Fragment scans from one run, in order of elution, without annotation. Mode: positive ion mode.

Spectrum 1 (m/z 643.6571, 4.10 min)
strong (>30%): 173.130 201.125
medium (5-30%): 110.072 580.274 86.098 174.132 322.189 252.110 201.090 337.198

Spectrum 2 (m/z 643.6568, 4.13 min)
strong (>30%): 173.129 201.124
medium (5-30%): 174.132 110.072 272.162 252.110 86.100 337.209 451.236 602.021

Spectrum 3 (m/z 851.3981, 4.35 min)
strong (>30%): 344.183 471.186 215.140 585.265 187.145 585.770 813.319 457.265
medium (5-30%): 345.185 586.271

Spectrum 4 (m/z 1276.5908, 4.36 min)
strong (>30%): 344.185 1169.521 215.140 1276.592 1170.520 1048.462 1048.968 471.185 1047.965 345.186

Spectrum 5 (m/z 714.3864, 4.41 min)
strong (>30%): 110.072 225.100 714.384
medium (5-30%): 705.380 175.119 290.163 338.184 197.103 434.205 661.362

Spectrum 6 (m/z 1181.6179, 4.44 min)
strong (>30%): 1181.616 652.308 840.392 822.377 823.377 342.239
medium (5-30%): 553.236 243.111 841.392 333.066

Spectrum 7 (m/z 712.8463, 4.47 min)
strong (>30%): 193.098 136.077
medium (5-30%): 221.093 691.358 505.279 434.239 194.102 333.192 336.121 159.094

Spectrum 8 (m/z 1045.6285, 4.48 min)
strong (>30%): 1045.628
medium (5-30%): 819.462 310.215 197.130 510.257 439.257
weak (<5%): 381.215 820.460 423.300 623.342

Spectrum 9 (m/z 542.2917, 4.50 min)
strong (>30%): 530.329 175.118 86.097 110.072 427.156 261.091 340.126 401.287 322.114 531.332

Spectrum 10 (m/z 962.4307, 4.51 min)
strong (>30%): 217.082 288.120 962.427 514.234 316.115 189.088 294.151 201.087
medium (5-30%): 417.160 785.330

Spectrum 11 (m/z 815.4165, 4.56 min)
strong (>30%): 815.415 340.126 110.072 427.158
medium (5-30%): 322.116 225.099 409.149 522.232 714.389 175.120

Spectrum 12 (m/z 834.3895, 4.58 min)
strong (>30%): 834.394 812.381 815.417 803.370 815.916 812.877 175.120 813.381 816.413
medium (5-30%): 790.861

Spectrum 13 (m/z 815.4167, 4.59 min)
strong (>30%): 815.415 340.125 110.072 427.158 322.115
medium (5-30%): 225.099 409.147 175.120 714.387 522.230

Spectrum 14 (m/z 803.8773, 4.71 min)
strong (>30%): 173.129 258.145 201.124
medium (5-30%): 522.294 800.384 259.151 177.104 313.193 246.090 803.881

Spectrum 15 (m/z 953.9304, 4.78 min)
strong (>30%): 217.083 288.120 498.236 189.088
medium (5-30%): 201.089 626.299 316.114 532.191 603.224 904.407

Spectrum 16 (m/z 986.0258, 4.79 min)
strong (>30%): 986.025 120.081
medium (5-30%): 316.166 248.125 233.162 317.166 419.264 147.076 603.350 129.105

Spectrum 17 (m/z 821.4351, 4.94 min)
strong (>30%): 212.104 714.367 714.870 325.189 715.370
medium (5-30%): 187.145 215.139 396.224 685.364 756.404

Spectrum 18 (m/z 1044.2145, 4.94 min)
strong (>30%): 569.331 997.539 570.332
medium (5-30%): 998.541 714.372 714.872 678.850 999.540 171.115 499.277

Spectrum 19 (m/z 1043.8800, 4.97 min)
strong (>30%): 569.332 997.543 570.328
medium (5-30%): 998.551 714.372 714.875 314.171 171.114 999.539 678.853

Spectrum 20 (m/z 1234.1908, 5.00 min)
strong (>30%): 689.352 576.269 444.284 1234.193 690.355 463.184 1000.535
medium (5-30%): 577.270 524.348 548.276

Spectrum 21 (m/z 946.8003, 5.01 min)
strong (>30%): 244.166 258.109
medium (5-30%): 454.303 243.134 599.311 500.235 215.139 245.167 300.158 102.055

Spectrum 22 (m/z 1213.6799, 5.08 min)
strong (>30%): 1213.680
medium (5-30%): 439.257 169.135 819.462 591.350
weak (<5%): 395.230 381.214 623.342 510.258 310.215

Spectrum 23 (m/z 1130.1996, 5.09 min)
strong (>30%): 1008.972 1009.474 302.152 1009.976 221.130 536.252 249.124
medium (5-30%): 155.083 1010.478 421.225

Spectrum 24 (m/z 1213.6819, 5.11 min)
strong (>30%): 1213.681
medium (5-30%): 819.462 439.257 591.352 169.135 395.231 381.215 623.340
weak (<5%): 310.214 510.257

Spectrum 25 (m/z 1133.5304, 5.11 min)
strong (>30%): 1009.473 1008.970 1133.529 1009.973 302.151 221.130 1010.475
medium (5-30%): 536.251 155.083 421.223

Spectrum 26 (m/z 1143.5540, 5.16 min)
strong (>30%): 1143.551 895.439 536.253 360.195 784.367 302.151 447.227 896.443
medium (5-30%): 697.335 897.443

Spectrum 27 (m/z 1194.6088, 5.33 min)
strong (>30%): 377.181 490.268 244.165 391.235
medium (5-30%): 1007.523 378.186 491.269 518.263 249.126 875.935

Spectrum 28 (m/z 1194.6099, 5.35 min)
strong (>30%): 377.183 490.267 391.235 244.166
medium (5-30%): 101.073 1007.518 518.262 500.251 378.187 392.235

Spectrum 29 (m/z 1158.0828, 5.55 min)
strong (>30%): 416.215 248.125
medium (5-30%): 417.218 702.336 288.120 398.205 230.113 270.145 147.079 401.205

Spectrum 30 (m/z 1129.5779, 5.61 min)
strong (>30%): 288.157
medium (5-30%): 169.099 270.147 289.163 416.217 687.373 945.518 816.405 359.154 398.203

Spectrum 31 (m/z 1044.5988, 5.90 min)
strong (>30%): 1044.597
medium (5-30%): 422.268 323.202 510.255 381.211 535.349 623.341 536.352 130.091
weak (<5%): 423.269

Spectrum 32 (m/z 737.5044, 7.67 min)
strong (>30%): 737.505
weak (<5%): 644.013 385.188

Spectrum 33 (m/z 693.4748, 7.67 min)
strong (>30%): 693.476
weak (<5%): 622.037

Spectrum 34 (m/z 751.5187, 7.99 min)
strong (>30%): 751.517
weak (<5%): 80.945

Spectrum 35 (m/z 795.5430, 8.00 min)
strong (>30%): 795.546
weak (<5%): 133.086

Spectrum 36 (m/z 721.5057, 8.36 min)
strong (>30%): 721.510

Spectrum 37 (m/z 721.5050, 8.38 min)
strong (>30%): 721.511
medium (5-30%): 373.216
weak (<5%): 177.124

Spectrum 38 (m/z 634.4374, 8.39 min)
strong (>30%): 308.334 421.417
medium (5-30%): 309.336 197.131 422.423 310.213 120.081 449.412 243.139 170.132

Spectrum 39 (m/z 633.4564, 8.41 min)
strong (>30%): 633.455
medium (5-30%): 308.333 421.417
weak (<5%): 305.245 120.082 309.335 623.343 631.456 197.131 294.190

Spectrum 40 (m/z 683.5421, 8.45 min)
strong (>30%): 353.267
medium (5-30%): 354.269 622.022
weak (<5%): 351.243

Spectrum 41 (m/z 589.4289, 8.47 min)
strong (>30%): 589.430
weak (<5%): 558.027 559.021 475.997

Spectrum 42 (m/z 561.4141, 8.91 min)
strong (>30%): 561.411 559.128
medium (5-30%): 559.414 281.176
weak (<5%): 543.406

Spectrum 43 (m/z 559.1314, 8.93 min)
strong (>30%): 559.132
medium (5-30%): 357.070
weak (<5%): 226.045 301.065 299.063 223.062 224.066 287.007 225.060 557.372

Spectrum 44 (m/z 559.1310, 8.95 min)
strong (>30%): 559.132
medium (5-30%): 357.070 300.063
weak (<5%): 225.046 299.061 223.067 226.044 281.173 358.060 283.049

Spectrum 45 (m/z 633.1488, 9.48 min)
strong (>30%): 633.151
medium (5-30%): 357.070 223.066 355.070 301.065 299.067
weak (<5%): 358.070 631.467 373.099 285.010

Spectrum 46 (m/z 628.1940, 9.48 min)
strong (>30%): 355.070 223.065 356.071 285.011 299.064
medium (5-30%): 359.031 371.102 357.068 225.043 281.052

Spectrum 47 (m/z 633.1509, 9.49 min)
strong (>30%): 633.150
medium (5-30%): 357.069 356.072 355.069 223.063
weak (<5%): 373.098 225.060 287.008 301.064 361.023

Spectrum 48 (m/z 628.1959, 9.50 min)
strong (>30%): 355.070 223.064 299.062 285.011 356.071
medium (5-30%): 359.029 281.051 225.045 357.068 371.103

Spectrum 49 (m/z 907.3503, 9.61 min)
strong (>30%): 907.350
weak (<5%): 886.371 887.371 515.205 543.418

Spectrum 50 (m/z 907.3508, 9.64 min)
strong (>30%): 907.350
weak (<5%): 886.372 887.373 808.320

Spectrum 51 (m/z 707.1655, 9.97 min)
strong (>30%): 707.168
medium (5-30%): 357.069 358.072 355.066 356.074 299.064
weak (<5%): 361.028 223.065 301.066 224.067

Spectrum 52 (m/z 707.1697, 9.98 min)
strong (>30%): 707.168
medium (5-30%): 357.068 355.070 223.064
weak (<5%): 356.071 361.026 358.070 299.064 359.034 224.063

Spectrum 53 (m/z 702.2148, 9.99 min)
strong (>30%): 355.071 299.062 359.029 223.064
medium (5-30%): 356.072 285.012 357.070 429.088 371.102 225.044

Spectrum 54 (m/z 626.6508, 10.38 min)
strong (>30%): 623.031 624.033
medium (5-30%): 625.032 541.010 542.008 190.902 559.016 477.999 540.007 478.992

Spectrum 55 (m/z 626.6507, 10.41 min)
strong (>30%): 624.033 623.032
medium (5-30%): 625.036 541.006 542.013 478.992 560.027 355.068 540.018 559.020

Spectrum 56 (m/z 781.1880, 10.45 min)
strong (>30%): 781.188
medium (5-30%): 355.071 357.068 356.071 359.030 223.064 373.098 361.027 299.066
weak (<5%): 300.062

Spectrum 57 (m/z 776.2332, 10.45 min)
strong (>30%): 355.071 359.029 299.063 356.070
medium (5-30%): 371.102 223.063 357.067 429.090 285.011 281.053

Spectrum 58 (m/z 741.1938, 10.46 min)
strong (>30%): 299.063 359.031 149.046 239.098 167.057
medium (5-30%): 415.036 300.065 341.018 355.070 281.053

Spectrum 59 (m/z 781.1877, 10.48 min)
strong (>30%): 781.188
medium (5-30%): 355.070 356.072 357.071 359.029 361.027 372.104 299.068 300.062 371.103

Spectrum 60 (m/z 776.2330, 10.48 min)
strong (>30%): 355.071 299.064 371.101 223.066 356.072 359.030
medium (5-30%): 285.011 429.092 357.069 167.057

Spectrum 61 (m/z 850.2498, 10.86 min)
strong (>30%): 355.071 371.101 356.070 299.064
medium (5-30%): 359.030 429.089 357.068 223.064 372.102 285.010

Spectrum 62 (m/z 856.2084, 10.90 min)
strong (>30%): 856.208 357.069 355.071 356.071 299.061 373.102
medium (5-30%): 358.067 361.025 223.065 359.030

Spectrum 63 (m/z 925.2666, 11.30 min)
strong (>30%): 355.071 371.102 356.071 429.090 359.029
medium (5-30%): 299.063 357.068 372.102 430.091 223.065

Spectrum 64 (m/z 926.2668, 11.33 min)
strong (>30%): 355.071 371.102 429.088 356.071
medium (5-30%): 359.029 299.062 445.120 357.069 373.098 430.091

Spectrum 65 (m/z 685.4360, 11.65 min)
strong (>30%): 685.434
weak (<5%): 683.450

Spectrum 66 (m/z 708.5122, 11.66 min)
strong (>30%): 551.326 607.393 663.455 495.269 552.333 608.399 664.456
medium (5-30%): 496.271 439.206 609.408

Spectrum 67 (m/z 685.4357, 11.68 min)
strong (>30%): 685.436

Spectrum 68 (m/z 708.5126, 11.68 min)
strong (>30%): 607.392 551.331 663.453 495.266 608.395 552.330
medium (5-30%): 664.455 496.268 665.456 439.206

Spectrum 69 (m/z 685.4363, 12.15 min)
strong (>30%): 685.435
medium (5-30%): 158.964 216.925 226.949
weak (<5%): 209.082 359.028 339.159 683.631 225.041 175.028

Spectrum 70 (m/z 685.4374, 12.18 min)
strong (>30%): 685.436
medium (5-30%): 158.966 226.952 356.069 90.979 216.922
weak (<5%): 156.986 64.979 683.429 179.069

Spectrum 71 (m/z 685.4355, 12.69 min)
strong (>30%): 685.434
medium (5-30%): 226.952 221.118 132.989 90.976
weak (<5%): 175.040 548.979 683.357 216.919 683.433

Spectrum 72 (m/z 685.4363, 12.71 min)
strong (>30%): 685.438
medium (5-30%): 226.953 158.964 175.033 191.031 204.064 216.924 170.967 205.048 247.056

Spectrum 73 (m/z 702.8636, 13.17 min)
strong (>30%): 226.953
medium (5-30%): 158.965 90.977 362.927 430.913
weak (<5%): 306.899 294.948 280.896 291.914 160.979

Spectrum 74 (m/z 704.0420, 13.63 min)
strong (>30%): 644.011
medium (5-30%): 645.017 602.034
weak (<5%): 461.508

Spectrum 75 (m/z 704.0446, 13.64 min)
strong (>30%): 644.010
medium (5-30%): 645.006 622.034 602.024 582.025

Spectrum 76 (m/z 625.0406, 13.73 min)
strong (>30%): 622.029
medium (5-30%): 623.032 540.007
weak (<5%): 477.989 558.017 393.973 475.995 455.988

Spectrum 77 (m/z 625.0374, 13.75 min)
strong (>30%): 622.029
medium (5-30%): 623.031 540.007
weak (<5%): 477.990 558.017 475.995 393.972 455.987

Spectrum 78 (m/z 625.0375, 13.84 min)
strong (>30%): 622.029
medium (5-30%): 623.032 540.007
weak (<5%): 477.990 558.017 455.988 393.972 475.994

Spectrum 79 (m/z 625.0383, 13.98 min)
strong (>30%): 622.029
medium (5-30%): 623.032 540.007 477.990
weak (<5%): 558.018 393.972 475.994 455.988

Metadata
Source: Homo sapiens
MS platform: maXis
Study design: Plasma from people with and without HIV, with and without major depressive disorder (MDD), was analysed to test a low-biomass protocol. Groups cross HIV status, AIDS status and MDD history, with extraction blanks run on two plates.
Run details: clinical group: HIV-, Never MDD; material: blood plasma
Project: HNRC Plasma Samples - HIV+ and Control Patients - U19
